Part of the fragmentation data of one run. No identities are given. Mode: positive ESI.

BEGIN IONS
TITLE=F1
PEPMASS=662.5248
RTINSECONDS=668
196.090 31
218.064 143
236.056 33
336.113 999
337.087 182
354.112 96
449.163 252
450.178 91
549.242 974
550.216 280
551.184 35
642.333 27
643.303 93
644.284 30
END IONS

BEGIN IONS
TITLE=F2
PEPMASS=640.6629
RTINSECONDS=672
186.060 85
196.085 999
197.110 106
214.086 513
215.093 75
314.174 36
399.133 45
427.206 309
428.197 99
445.081 68
527.246 388
528.214 138
612.262 188
613.322 26
END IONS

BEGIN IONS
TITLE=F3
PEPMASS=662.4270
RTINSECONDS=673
218.067 136
232.078 41
336.112 820
337.100 173
354.147 122
449.165 353
450.242 48
467.177 41
549.247 999
550.206 220
551.170 47
643.348 39
644.338 56
645.306 35
END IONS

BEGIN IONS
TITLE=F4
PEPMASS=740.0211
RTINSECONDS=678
377.680 305
380.084 360
458.959 336
481.211 490
499.103 999
556.428 323
575.018 228
608.928 710
640.241 635
640.560 243
641.334 252
661.447 996
692.366 683
708.741 344
END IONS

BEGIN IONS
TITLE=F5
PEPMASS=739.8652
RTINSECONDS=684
345.866 270
481.091 317
496.180 262
500.086 383
513.178 209
524.741 466
526.741 764
577.491 430
608.173 713
640.238 999
656.370 257
670.087 473
694.277 728
713.335 481
END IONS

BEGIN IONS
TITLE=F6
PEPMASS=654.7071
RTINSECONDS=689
196.115 784
197.135 118
210.103 999
211.117 147
214.059 533
228.089 335
427.182 87
428.201 71
441.189 280
527.209 263
528.179 67
541.252 350
542.210 93
626.290 185
END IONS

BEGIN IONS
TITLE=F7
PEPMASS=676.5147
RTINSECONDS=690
218.055 118
232.059 84
336.100 868
337.120 163
350.111 470
351.119 95
354.110 72
449.180 200
463.191 263
464.204 82
549.209 429
550.219 90
563.218 999
564.214 287
END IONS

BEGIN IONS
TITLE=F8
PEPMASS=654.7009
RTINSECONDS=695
186.088 50
196.071 804
197.110 72
210.112 999
211.085 122
214.051 522
228.081 250
427.199 135
441.201 291
442.235 57
527.216 218
541.224 267
542.153 118
626.261 229
END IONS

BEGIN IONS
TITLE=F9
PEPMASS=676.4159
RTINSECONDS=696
218.079 159
232.061 85
336.113 902
337.125 218
350.148 543
351.148 81
354.146 121
449.172 134
463.199 249
464.260 59
549.227 474
550.203 120
563.240 999
564.238 246
END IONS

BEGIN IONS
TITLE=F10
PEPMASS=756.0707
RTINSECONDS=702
388.281 332
395.053 218
483.053 462
494.836 583
495.019 267
497.112 549
513.088 567
521.148 253
536.588 275
624.181 233
654.264 999
654.834 208
655.209 726
709.241 278
END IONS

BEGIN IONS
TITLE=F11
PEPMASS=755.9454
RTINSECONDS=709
346.022 363
483.128 599
497.106 466
514.116 308
535.711 369
539.243 441
540.740 291
574.115 419
594.799 544
654.163 818
655.285 999
655.684 515
688.241 664
711.235 615
END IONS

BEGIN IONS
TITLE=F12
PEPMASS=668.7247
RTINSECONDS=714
196.025 158
197.084 51
200.081 51
210.100 999
211.107 100
214.107 157
228.047 311
229.074 42
441.154 184
455.204 104
541.170 220
542.285 110
555.208 91
640.340 70
END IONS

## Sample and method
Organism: Fungi
Mass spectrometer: amaZon X
Study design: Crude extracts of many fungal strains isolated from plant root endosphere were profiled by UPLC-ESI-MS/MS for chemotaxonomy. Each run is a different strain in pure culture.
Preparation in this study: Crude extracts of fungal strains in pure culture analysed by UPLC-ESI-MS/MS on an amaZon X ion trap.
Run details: setting: root endosphere isolate; material: crude extract of pure fungal culture; method: UPLC-ESI-MS/MS, amaZon X
Dataset: Metabolomics-based chemotaxonomy of root endophytic fungi - UPLC-ESI-MS/MS dataset
